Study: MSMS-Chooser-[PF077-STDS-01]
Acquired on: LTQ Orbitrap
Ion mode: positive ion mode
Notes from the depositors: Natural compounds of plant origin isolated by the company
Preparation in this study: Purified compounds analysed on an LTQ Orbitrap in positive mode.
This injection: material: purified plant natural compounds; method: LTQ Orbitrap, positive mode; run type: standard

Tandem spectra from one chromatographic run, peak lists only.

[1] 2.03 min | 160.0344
{116.0051/1.00  81.0174/0.41  79.0216/0.35  80.0250/0.29  82.0207/0.28  125.0105/0.21  117.0028/0.14  106.9998/0.10  118.0015/0.10  80.0209/0.09  86.0039/0.06  95.0091/0.06  127.0069/0.03  126.0080/0.03}

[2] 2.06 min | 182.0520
{159.0065/1.00  61.0112/0.17  152.0501/0.10  79.0216/0.07  161.0552/0.05  131.0543/0.04  113.9635/0.03  93.0701/0.03  122.0484/0.03}

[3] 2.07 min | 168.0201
{78.0138/1.00  108.0164/0.61  62.9905/0.53  79.0216/0.51  138.0181/0.48  150.9509/0.42  134.9558/0.22  61.0113/0.21  144.9879/0.21  152.9666/0.19  123.9914/0.17  124.9910/0.16  62.0191/0.10  80.0095/0.09}

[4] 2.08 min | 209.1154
{185.9641/1.00  167.9537/0.31  134.9198/0.17  105.0334/0.17  152.9302/0.14  79.0215/0.11  209.1146/0.11  123.0436/0.10  191.1049/0.09  84.9598/0.06  155.9538/0.06}

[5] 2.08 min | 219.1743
{159.0066/1.00  196.9567/0.21  150.9510/0.21  134.9560/0.17  61.0113/0.17  152.9666/0.14  168.9616/0.13  178.9457/0.11  200.9995/0.10  79.0216/0.05  219.1744/0.05  157.0110/0.03  84.9600/0.02  180.9835/0.02}

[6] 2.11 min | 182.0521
{159.0065/1.00  61.0113/0.18  152.0502/0.15  79.0216/0.10  161.0561/0.07  152.9890/0.05  122.0486/0.05  113.9639/0.05  93.0702/0.05  131.0541/0.04  158.9530/0.04  131.9741/0.04  122.8837/0.02  71.0814/0.02}

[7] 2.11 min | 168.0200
{78.0138/1.00  62.9905/0.53  108.0164/0.48  79.0216/0.45  138.0181/0.44  150.9509/0.41  134.9558/0.24  144.9877/0.24  123.9912/0.21  152.9665/0.21  61.0113/0.20  62.0191/0.14  124.9914/0.13  114.9859/0.10}

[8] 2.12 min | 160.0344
{116.0051/1.00  81.0174/0.35  79.0216/0.28  80.0250/0.23  82.0207/0.23  125.0105/0.22  117.0029/0.14  106.9998/0.11  80.0209/0.08  118.0014/0.07  95.0090/0.06  86.0039/0.06  126.0079/0.03  127.0066/0.02}

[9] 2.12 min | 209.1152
{185.9643/1.00  167.9540/0.30  134.9197/0.26  105.0336/0.16  79.0217/0.15  209.1147/0.14  123.0440/0.13  152.9303/0.12  191.1031/0.09  90.9479/0.08  79.0544/0.06  84.9604/0.05  120.0537/0.04  118.9053/0.04}

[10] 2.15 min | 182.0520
{159.0065/1.00  61.0112/0.18  152.0503/0.15  131.0540/0.10  93.0700/0.08  79.0216/0.08  161.0557/0.08  152.9892/0.05  56.9653/0.05  113.9637/0.04  122.0487/0.04  134.9786/0.03  159.9703/0.03  94.9829/0.02}

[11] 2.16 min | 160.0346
{116.0051/1.00  81.0174/0.25  125.0104/0.21  79.0216/0.19  82.0206/0.18  80.0250/0.17  117.0027/0.12  106.9999/0.08  118.0013/0.07  80.0209/0.07  86.0039/0.06  95.0090/0.05  126.0081/0.02  97.9944/0.02}

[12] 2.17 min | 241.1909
{180.9839/1.00  84.9600/0.84  162.9733/0.26  198.9944/0.18  102.9702/0.12  120.9804/0.03  134.9783/0.02  203.9998/0.02  56.9654/0.02  181.9864/0.02  152.9891/0.02}

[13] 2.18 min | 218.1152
{218.1151/1.00  159.0064/0.26  194.9616/0.19  150.9721/0.15  180.9832/0.10  132.9606/0.10  176.9509/0.09  84.9603/0.08  148.9561/0.08  61.0111/0.07  134.0708/0.06  113.8753/0.06  78.9429/0.06  157.8144/0.05}

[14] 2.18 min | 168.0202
{78.0139/1.00  108.0165/0.59  79.0217/0.51  138.0181/0.49  62.9906/0.48  150.9511/0.40  123.9913/0.28  144.9881/0.28  152.9664/0.25  134.9560/0.22  61.0114/0.21  62.0191/0.15  124.9915/0.14  152.9312/0.10}

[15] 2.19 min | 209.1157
{185.9643/1.00  134.9194/0.29  167.9542/0.26  105.0333/0.20  152.9301/0.18  79.0216/0.16  123.0437/0.11  209.1152/0.09  137.9426/0.08  84.1007/0.07  73.0658/0.06  203.8066/0.06  194.8058/0.05  90.9479/0.05}

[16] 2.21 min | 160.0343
{116.0051/1.00  81.0174/0.28  125.0104/0.20  79.0216/0.20  80.0250/0.19  82.0207/0.17  117.0028/0.14  106.9998/0.11  118.0014/0.07  86.0039/0.07  80.0209/0.06  95.0091/0.05  126.0081/0.03  108.9963/0.02}

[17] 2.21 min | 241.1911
{180.9840/1.00  84.9600/0.84  162.9734/0.26  198.9945/0.19  102.9703/0.12  120.9808/0.03  204.0000/0.02  134.9782/0.02  181.9869/0.02  152.9895/0.02  56.9655/0.01}

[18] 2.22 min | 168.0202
{78.0138/1.00  108.0163/0.66  138.0180/0.54  62.9905/0.53  79.0216/0.51  150.9509/0.42  134.9558/0.26  123.9913/0.26  152.9665/0.24  61.0113/0.23  144.9883/0.23  124.9914/0.14  62.0190/0.14  145.9850/0.10}

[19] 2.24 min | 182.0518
{159.0064/1.00  61.0113/0.17  79.0216/0.12  152.0502/0.05  131.9743/0.04  113.9632/0.04  122.0488/0.03  159.9692/0.03  155.9727/0.02  56.9654/0.02}

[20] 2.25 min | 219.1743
{159.0064/1.00  150.9508/0.22  196.9559/0.19  61.0113/0.17  134.9558/0.15  152.9665/0.15  168.9612/0.10  178.9458/0.09  200.9994/0.09  219.1734/0.08  79.0216/0.04  84.9598/0.02  157.0103/0.02  180.9821/0.02}

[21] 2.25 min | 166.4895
{84.9599/1.00  79.0215/0.59  78.0137/0.39  124.9903/0.25  102.9702/0.25  62.0191/0.22  123.9909/0.19  62.9905/0.16  145.9854/0.14  81.0174/0.13  121.1007/0.13  150.9511/0.12  120.9807/0.10  61.0112/0.10}

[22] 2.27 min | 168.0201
{78.0138/1.00  108.0164/0.68  138.0180/0.53  62.9906/0.53  79.0215/0.51  150.9510/0.39  123.9914/0.27  152.9665/0.22  144.9882/0.22  134.9557/0.21  124.9914/0.20  61.0113/0.18  62.0191/0.13  145.9859/0.08}

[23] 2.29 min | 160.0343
{116.0050/1.00  81.0173/0.26  125.0103/0.21  79.0216/0.20  82.0207/0.16  80.0249/0.15  117.0027/0.13  106.9997/0.11  118.0012/0.07  86.0038/0.06  95.0090/0.06  80.0208/0.05  126.0081/0.03  97.9942/0.02}

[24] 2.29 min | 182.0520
{159.0064/1.00  61.0113/0.18  79.0217/0.06  113.9634/0.06  152.0506/0.04  131.9747/0.03  79.0431/0.02  75.0960/0.02}

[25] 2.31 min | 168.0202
{78.0138/1.00  79.0216/0.65  108.0165/0.62  62.9906/0.60  138.0180/0.55  150.9510/0.44  134.9561/0.26  144.9880/0.26  152.9664/0.25  61.0113/0.24  123.9913/0.20  124.9914/0.20  62.0191/0.17  134.9194/0.12}

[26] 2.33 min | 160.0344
{116.0051/1.00  81.0174/0.22  125.0104/0.21  79.0217/0.16  80.0250/0.15  82.0207/0.13  117.0028/0.13  106.9999/0.10  86.0039/0.06  95.0090/0.06  118.0014/0.06  80.0209/0.05  126.0082/0.04  97.9946/0.02}

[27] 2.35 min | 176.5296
{116.0051/1.00  125.0104/0.18  106.9998/0.14  146.0067/0.14  117.0027/0.12  137.0015/0.05  86.0038/0.05  95.0090/0.03  147.0045/0.03  97.9944/0.02  126.0080/0.02  107.9978/0.01  108.9948/0.01  163.0388/0.01}

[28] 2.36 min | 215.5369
{163.0388/1.00  174.0272/0.87  165.0220/0.58  152.9893/0.32  134.9784/0.22  167.0048/0.14  164.0421/0.11  56.9655/0.11  70.9809/0.07  144.0255/0.07  156.0165/0.05  88.9914/0.05  170.9997/0.04  185.0150/0.03}

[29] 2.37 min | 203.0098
{163.0386/1.00  150.9509/0.27  182.9771/0.24  168.9611/0.15  134.9561/0.14  164.9661/0.10  152.9665/0.09  164.0423/0.08  61.0112/0.08  133.0282/0.07  135.0435/0.06  179.9537/0.05  173.0082/0.03  79.0214/0.03}

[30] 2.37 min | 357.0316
{297.0274/1.00  279.0172/0.75  84.9600/0.61  56.9654/0.21  163.0389/0.20  268.8874/0.14  61.0112/0.14  278.8716/0.11  102.9697/0.11  70.9811/0.09  296.8816/0.09  88.9918/0.08  177.1286/0.06  52.9232/0.05}

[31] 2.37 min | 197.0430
{163.0387/1.00  165.0438/0.72  116.0050/0.68  164.0421/0.58  174.0269/0.43  146.0067/0.29  152.9891/0.27  165.0223/0.26  134.9784/0.18  125.0103/0.12  56.9654/0.10  167.0046/0.09  106.9998/0.08  137.0011/0.07}

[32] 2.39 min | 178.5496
{116.0052/1.00  146.0069/0.27  163.0389/0.24  125.0105/0.20  144.0255/0.20  117.0029/0.14  150.9511/0.13  107.0001/0.13  101.0033/0.11  56.9656/0.10  152.9666/0.09  134.9559/0.08  118.0014/0.08  137.0018/0.07}

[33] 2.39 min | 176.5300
{116.0050/1.00  163.0387/0.20  125.0104/0.20  146.0067/0.16  117.0026/0.11  106.9998/0.10  152.9890/0.08  134.9785/0.04  137.0015/0.04  56.9654/0.04  147.0043/0.04  86.0038/0.04  95.0090/0.03  165.0219/0.03}

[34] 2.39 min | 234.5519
{163.0387/1.00  174.0270/0.78  165.0217/0.53  152.9890/0.26  134.9784/0.18  195.0233/0.12  56.9654/0.11  167.0047/0.11  164.0423/0.09  156.0153/0.07  223.0439/0.06  70.9809/0.06  175.0256/0.05  170.9997/0.05}

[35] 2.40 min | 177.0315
{116.0051/1.00  163.0388/0.83  117.0028/0.62  152.9891/0.27  147.0045/0.19  125.0104/0.19  56.9655/0.15  134.9785/0.14  126.0081/0.13  107.0001/0.12  164.0423/0.11  107.9976/0.10  174.0273/0.08  146.0071/0.07}

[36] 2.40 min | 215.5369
{163.0389/1.00  174.0272/0.82  165.0219/0.46  152.9892/0.33  134.9786/0.25  167.0048/0.15  56.9655/0.13  164.0421/0.08  70.9810/0.08  156.0162/0.06  171.0000/0.05  144.0255/0.05  185.0149/0.04  133.0283/0.04}

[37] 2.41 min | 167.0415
{78.0139/1.00  62.9906/0.57  79.0216/0.51  84.9601/0.48  150.9510/0.39  144.9878/0.35  163.0388/0.32  123.9914/0.28  152.9666/0.28  134.9561/0.19  61.0113/0.17  62.0191/0.13  144.0256/0.11  102.9704/0.10}

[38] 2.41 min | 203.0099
{163.0389/1.00  182.9773/0.28  150.9510/0.23  168.9615/0.15  152.9666/0.15  134.9561/0.15  164.0421/0.10  164.9671/0.07  61.0114/0.06  179.9540/0.05  133.0285/0.05  135.0439/0.05  95.0494/0.03  173.0082/0.03}

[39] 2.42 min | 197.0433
{163.0388/1.00  116.0052/0.98  165.0440/0.75  164.0422/0.62  146.0069/0.50  174.0271/0.41  165.0223/0.33  152.9891/0.26  125.0105/0.20  137.0015/0.20  134.9786/0.17  106.9999/0.15  56.9655/0.13  117.0027/0.12}

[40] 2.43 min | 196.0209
{164.0422/1.00  163.0388/0.26  116.0051/0.21  146.0068/0.12  151.9588/0.10  90.9480/0.09  61.0113/0.06  118.9248/0.06  136.9353/0.05  124.9353/0.05  105.9171/0.04  125.0103/0.04  62.0191/0.04  72.9376/0.04}

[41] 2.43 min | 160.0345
{116.0051/1.00  81.0174/0.21  125.0105/0.19  79.0217/0.17  82.0207/0.14  117.0028/0.14  80.0250/0.14  106.9999/0.13  86.0039/0.07  118.0015/0.06  95.0091/0.05  80.0209/0.04  126.0079/0.02  76.9985/0.02}

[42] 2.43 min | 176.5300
{116.0050/1.00  125.0103/0.21  146.0067/0.17  106.9998/0.12  117.0026/0.12  163.0386/0.05  137.0014/0.04  86.0037/0.04  147.0044/0.03  95.0090/0.03  97.9943/0.02  126.0080/0.02  152.9891/0.02  76.9983/0.02}

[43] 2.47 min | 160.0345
{116.0051/1.00  125.0104/0.18  81.0174/0.17  79.0216/0.14  106.9999/0.13  117.0027/0.12  82.0207/0.11  80.0250/0.11  86.0039/0.07  118.0014/0.04  95.0091/0.04  80.0209/0.04  126.0077/0.02  97.9942/0.02}

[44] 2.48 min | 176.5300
{116.0051/1.00  125.0104/0.19  146.0068/0.17  106.9999/0.14  117.0027/0.10  137.0014/0.05  86.0039/0.05  147.0046/0.03  95.0091/0.03  97.9941/0.02  107.9978/0.02  126.0081/0.02  76.9985/0.02}

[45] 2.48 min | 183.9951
{161.0020/1.00  144.9878/0.61  79.0217/0.51  123.9914/0.46  168.9616/0.38  62.0191/0.25  163.0389/0.22  150.9506/0.17  153.9926/0.16  114.9862/0.15  110.9550/0.09  177.1146/0.07  94.0333/0.07  164.8054/0.07}

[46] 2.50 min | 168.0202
{78.0138/1.00  108.0164/0.67  79.0216/0.60  138.0180/0.56  62.9905/0.46  150.9510/0.38  123.9914/0.29  144.9879/0.28  124.9913/0.27  152.9664/0.24  61.0112/0.23  134.9557/0.19  62.0191/0.15  134.9194/0.12}

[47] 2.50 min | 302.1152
{223.9432/1.00  62.0191/0.90  241.9537/0.25  179.9535/0.17  71.9297/0.12  161.9429/0.09  151.9587/0.08  61.0113/0.06  55.9351/0.06  90.9478/0.06  72.9376/0.04  134.9194/0.04  196.9563/0.04  178.9456/0.03}

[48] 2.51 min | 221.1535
{161.0022/1.00  152.9512/0.58  170.9613/0.42  198.9556/0.27  79.0216/0.25  154.9666/0.19  111.0803/0.16  151.9521/0.15  159.0067/0.14  197.9579/0.14  61.0112/0.13  62.0191/0.13  205.9814/0.13  197.9747/0.13}

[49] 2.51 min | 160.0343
{116.0051/1.00  125.0104/0.18  81.0174/0.17  79.0216/0.13  117.0027/0.13  80.0250/0.12  106.9999/0.11  82.0207/0.11  86.0039/0.07  118.0014/0.06  95.0090/0.05  80.0209/0.04  126.0083/0.03  76.9984/0.02}

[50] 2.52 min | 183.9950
{161.0019/1.00  144.9877/0.60  123.9913/0.51  79.0218/0.48  168.9614/0.28  114.9859/0.25  62.0190/0.20  150.9513/0.19  153.9931/0.07  135.0368/0.07  76.9628/0.07  141.1509/0.07  89.9035/0.06}

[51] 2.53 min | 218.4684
{159.0065/1.00  61.0113/0.12  200.9992/0.10  157.0113/0.03  180.9841/0.03  133.9595/0.02  148.9552/0.02  132.9609/0.02  84.9601/0.02  140.9960/0.02  176.9499/0.01  97.9221/0.01  186.0556/0.01  125.0843/0.01}

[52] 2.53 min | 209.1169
{185.9641/1.00  134.9195/0.28  167.9538/0.27  105.0338/0.26  135.0801/0.23  123.0436/0.19  79.0215/0.14  152.9296/0.13  107.0856/0.09  155.9538/0.08  180.9836/0.07  84.9603/0.06  90.0287/0.05}

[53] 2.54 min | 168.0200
{78.0138/1.00  138.0179/0.67  79.0216/0.61  62.9905/0.60  108.0164/0.55  150.9507/0.40  123.9911/0.39  144.9878/0.26  152.9660/0.26  134.9558/0.26  61.0113/0.24  62.0191/0.23  124.9913/0.21  152.9302/0.12}

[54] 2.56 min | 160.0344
{116.0050/1.00  125.0103/0.19  81.0173/0.17  117.0027/0.15  106.9997/0.13  79.0215/0.12  82.0206/0.11  80.0249/0.10  86.0038/0.05  118.0012/0.05  95.0089/0.05  80.0208/0.04  126.0080/0.03  107.9976/0.02}

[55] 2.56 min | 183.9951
{161.0020/1.00  123.9915/0.60  144.9877/0.57  79.0217/0.46  168.9616/0.27  62.0191/0.22  114.9864/0.16  150.9514/0.14  63.0070/0.08  153.9933/0.08  163.0393/0.08  179.0132/0.08  113.9640/0.08}

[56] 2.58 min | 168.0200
{78.0138/1.00  138.0179/0.74  79.0216/0.68  108.0164/0.65  62.9906/0.57  150.9510/0.36  124.9913/0.35  123.9913/0.29  152.9663/0.26  144.9882/0.22  61.0113/0.21  62.0191/0.20  134.9559/0.16  133.9969/0.10}

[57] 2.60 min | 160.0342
{116.0051/1.00  125.0104/0.19  81.0174/0.16  117.0027/0.15  106.9998/0.14  79.0216/0.13  82.0207/0.10  80.0250/0.09  86.0039/0.06  118.0014/0.06  95.0089/0.05  126.0080/0.03  80.0209/0.03  76.9982/0.02}

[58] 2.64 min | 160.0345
{116.0050/1.00  125.0103/0.16  117.0027/0.14  106.9997/0.14  81.0173/0.13  79.0216/0.10  80.0249/0.09  82.0206/0.08  86.0038/0.06  95.0090/0.05  118.0013/0.05  80.0208/0.03  126.0080/0.02  108.9953/0.02}

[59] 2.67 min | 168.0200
{78.0138/1.00  108.0164/0.67  79.0216/0.67  138.0179/0.62  62.9905/0.56  150.9505/0.42  124.9913/0.36  123.9911/0.28  152.9662/0.23  61.0113/0.23  134.9561/0.21  144.9882/0.21  62.0191/0.17  134.9198/0.12}

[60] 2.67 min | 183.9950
{161.0022/1.00  144.9874/0.52  79.0216/0.41  168.9615/0.35  123.9915/0.34  150.9509/0.15  62.0191/0.15  163.0386/0.12  114.9863/0.09  94.9499/0.07  147.9016/0.07  92.0118/0.06  142.1488/0.06  61.0113/0.06}

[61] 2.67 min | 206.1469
{87.0444/1.00  88.0475/0.46  79.0216/0.31  84.9602/0.24  128.1068/0.21  182.9803/0.17  78.0139/0.17  144.9879/0.12  86.9558/0.08  200.9903/0.08  173.7976/0.07}

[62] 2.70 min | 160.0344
{116.0051/1.00  125.0104/0.21  117.0028/0.14  81.0174/0.13  79.0217/0.10  106.9998/0.10  80.0250/0.08  82.0207/0.08  86.0039/0.06  95.0091/0.06  118.0014/0.04  126.0082/0.03  80.0209/0.03  76.9983/0.02}

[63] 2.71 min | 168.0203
{78.0138/1.00  79.0216/0.66  108.0164/0.61  62.9905/0.60  138.0181/0.57  150.9510/0.45  123.9914/0.41  124.9913/0.34  152.9664/0.27  62.0192/0.23  144.9879/0.21  61.0113/0.21  134.9555/0.20  134.9195/0.13}

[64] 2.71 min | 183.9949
{161.0022/1.00  123.9912/0.48  144.9877/0.37  79.0215/0.35  168.9612/0.18  150.9510/0.14  62.0191/0.11  72.9377/0.07  101.9498/0.07  153.9927/0.06  64.9291/0.06  57.0127/0.05}

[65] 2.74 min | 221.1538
{161.0022/1.00  152.9514/0.79  170.9617/0.68  198.9563/0.46  154.9664/0.36  79.0217/0.28  159.0065/0.24  205.9820/0.21  197.9582/0.17  61.0112/0.16  180.9845/0.15  84.9600/0.13  152.9639/0.12  122.9409/0.11}

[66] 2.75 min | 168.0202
{78.0138/1.00  79.0215/0.67  108.0164/0.66  138.0180/0.55  62.9905/0.50  150.9507/0.34  123.9913/0.34  124.9913/0.26  152.9664/0.22  62.0191/0.21  144.9882/0.21  134.9557/0.18  61.0112/0.17  152.9302/0.12}

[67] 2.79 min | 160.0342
{116.0050/1.00  125.0103/0.19  117.0027/0.14  81.0173/0.12  106.9998/0.11  79.0216/0.09  82.0206/0.07  80.0249/0.07  86.0038/0.06  95.0090/0.05  118.0014/0.04  80.0208/0.02  126.0079/0.02  97.9943/0.02}

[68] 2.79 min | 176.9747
{116.0051/1.00  117.0028/0.65  125.0105/0.18  147.0046/0.18  126.0082/0.12  107.0000/0.10  146.0067/0.08  107.9978/0.08  86.0039/0.05  95.0093/0.05  128.9503/0.03  137.9995/0.03  108.9947/0.03  137.0016/0.03}

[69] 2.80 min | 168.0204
{78.0138/1.00  108.0164/0.67  79.0216/0.63  138.0181/0.50  62.9905/0.45  124.9914/0.38  150.9511/0.35  123.9912/0.30  152.9667/0.20  61.0112/0.19  144.9883/0.18  134.9559/0.17  62.0191/0.17  134.9194/0.13}

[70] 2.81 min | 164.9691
{123.9912/1.00  79.0216/0.78  62.0191/0.42  144.9876/0.42  114.9859/0.28  150.9509/0.26  134.9196/0.13  152.9302/0.10  84.9601/0.09  57.0341/0.05  153.9926/0.05  122.9935/0.05  61.0113/0.03  132.9961/0.03}

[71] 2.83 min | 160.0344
{116.0050/1.00  125.0104/0.20  117.0027/0.14  106.9998/0.13  81.0173/0.10  79.0216/0.08  82.0207/0.07  80.0249/0.06  86.0038/0.06  118.0012/0.04  95.0089/0.04  126.0080/0.03  80.0208/0.02  76.9983/0.02}

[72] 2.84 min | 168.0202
{78.0138/1.00  108.0164/0.64  79.0216/0.62  138.0181/0.60  62.9905/0.57  124.9915/0.44  150.9508/0.40  123.9914/0.33  152.9664/0.30  62.0191/0.21  61.0112/0.19  134.9560/0.19  144.9884/0.19  133.9967/0.12}

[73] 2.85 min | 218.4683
{159.0065/1.00  61.0113/0.15  200.9988/0.11  133.9592/0.03  194.9602/0.03  79.0217/0.03  148.9560/0.02  157.0105/0.02  150.9712/0.02  84.9600/0.02  132.9610/0.02  144.8713/0.02  201.8886/0.02  123.0335/0.02}

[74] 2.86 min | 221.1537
{161.0018/1.00  152.9514/0.83  170.9614/0.57  154.9671/0.41  198.9557/0.39  79.0218/0.34  159.0065/0.19  61.0114/0.16  62.0191/0.16  153.9678/0.15  197.9587/0.14  122.9405/0.13  84.9603/0.11  101.9501/0.11}

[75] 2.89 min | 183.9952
{161.0021/1.00  123.9913/0.37  144.9876/0.29  168.9615/0.24  79.0216/0.24  114.9860/0.12  62.0190/0.09}

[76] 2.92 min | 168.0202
{78.0137/1.00  79.0215/0.75  138.0180/0.68  108.0164/0.62  62.9905/0.51  124.9912/0.42  123.9911/0.38  150.9509/0.35  134.9559/0.24  61.0112/0.24  62.0191/0.23  144.9882/0.21  152.9664/0.21  152.9297/0.15}

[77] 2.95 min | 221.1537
{152.9515/1.00  161.0023/0.99  170.9621/0.75  198.9565/0.56  154.9671/0.46  79.0217/0.32  159.0065/0.28  61.0113/0.26  150.9504/0.23  122.9405/0.19  196.9562/0.18  152.9639/0.16  180.9846/0.16  197.9575/0.16}

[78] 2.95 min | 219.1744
{159.0064/1.00  150.9509/0.38  196.9564/0.37  152.9663/0.32  134.9558/0.26  168.9615/0.20  61.0112/0.17  178.9455/0.17  219.1744/0.07  200.9992/0.07  79.0216/0.05  180.9837/0.04  157.0105/0.03  192.9611/0.03}

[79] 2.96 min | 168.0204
{78.0138/1.00  108.0164/0.72  79.0216/0.67  138.0181/0.58  62.9905/0.51  124.9913/0.50  150.9509/0.42  123.9912/0.33  152.9664/0.27  62.0191/0.25  134.9561/0.24  61.0113/0.18  144.9870/0.15  114.9861/0.15}

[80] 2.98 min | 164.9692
{123.9913/1.00  79.0216/0.91  144.9877/0.55  62.0191/0.48  114.9860/0.39  150.9509/0.25  134.9194/0.10  152.9304/0.10  84.9600/0.07  122.9936/0.07  61.0112/0.04  153.9933/0.04  143.9895/0.03  105.9805/0.03}

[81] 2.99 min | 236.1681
{158.1536/1.00  151.9585/0.54  195.9484/0.51  213.9590/0.33  90.9480/0.25  118.9246/0.20  105.9168/0.18  136.9352/0.14  61.0113/0.13  133.9481/0.13  79.0217/0.13  102.0912/0.12  108.9584/0.11  62.0190/0.11}

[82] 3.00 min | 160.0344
{116.0051/1.00  125.0104/0.21  117.0027/0.13  106.9998/0.10  81.0174/0.09  79.0216/0.07  86.0038/0.06  82.0206/0.05  80.0250/0.05  95.0090/0.05  118.0014/0.03  126.0083/0.03  80.0208/0.02  97.9942/0.02}

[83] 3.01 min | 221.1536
{161.0022/1.00  152.9516/0.57  170.9618/0.49  198.9565/0.46  154.9663/0.36  79.0215/0.27  159.0063/0.22  197.9579/0.21  62.0191/0.16  180.9841/0.15  111.0806/0.14  205.9822/0.13  150.9513/0.12  135.9585/0.11}

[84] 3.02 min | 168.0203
{78.0138/1.00  79.0216/0.86  108.0164/0.75  124.9916/0.61  138.0179/0.55  62.9905/0.53  150.9511/0.48  123.9915/0.42  62.0191/0.32  152.9665/0.26  144.9884/0.26  134.9561/0.25  61.0113/0.24  84.9601/0.17}

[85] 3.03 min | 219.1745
{159.0064/1.00  150.9509/0.39  196.9561/0.34  134.9558/0.26  152.9666/0.25  168.9613/0.21  178.9457/0.19  61.0113/0.18  200.9984/0.10  219.1739/0.09  79.0217/0.05}

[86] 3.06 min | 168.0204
{78.0137/1.00  79.0215/0.85  138.0179/0.81  108.0163/0.70  62.9905/0.57  150.9506/0.46  124.9913/0.45  123.9912/0.41  62.0190/0.28  61.0112/0.27  134.9558/0.21  152.9662/0.20  144.9874/0.16  114.9862/0.15}

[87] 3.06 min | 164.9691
{123.9912/1.00  79.0216/0.84  62.0191/0.45  144.9876/0.41  114.9859/0.30  150.9507/0.28  134.9197/0.13  152.9302/0.11  84.9599/0.09  122.9935/0.08  153.9926/0.06  105.9806/0.06  115.9808/0.05  61.0112/0.04}

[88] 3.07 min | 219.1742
{159.0064/1.00  150.9509/0.35  196.9563/0.33  152.9664/0.20  134.9559/0.20  168.9614/0.20  178.9458/0.17  61.0112/0.15  200.9996/0.11  219.1733/0.10  79.0216/0.05  157.0102/0.03  182.0222/0.02  90.9476/0.02}

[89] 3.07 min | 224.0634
{62.0191/1.00  155.9745/0.55  200.9718/0.35  154.9468/0.23  177.9563/0.23  172.9580/0.20  61.0113/0.15  71.9297/0.14  90.9480/0.13  156.9622/0.11  156.9823/0.11  150.9512/0.11  55.9350/0.11  179.9536/0.11}

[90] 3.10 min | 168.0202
{78.0138/1.00  79.0216/0.84  108.0164/0.64  138.0181/0.53  124.9913/0.52  62.9905/0.50  123.9913/0.39  150.9509/0.38  62.0191/0.27  152.9666/0.25  134.9560/0.22  144.9890/0.21  61.0112/0.17  84.9600/0.17}

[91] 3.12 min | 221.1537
{152.9514/1.00  161.0023/0.96  170.9612/0.68  198.9563/0.46  154.9666/0.46  79.0216/0.27  197.9579/0.22  159.0069/0.20  153.9682/0.18  122.9406/0.16  150.9511/0.16  62.0190/0.15  205.9822/0.15  61.0112/0.15}
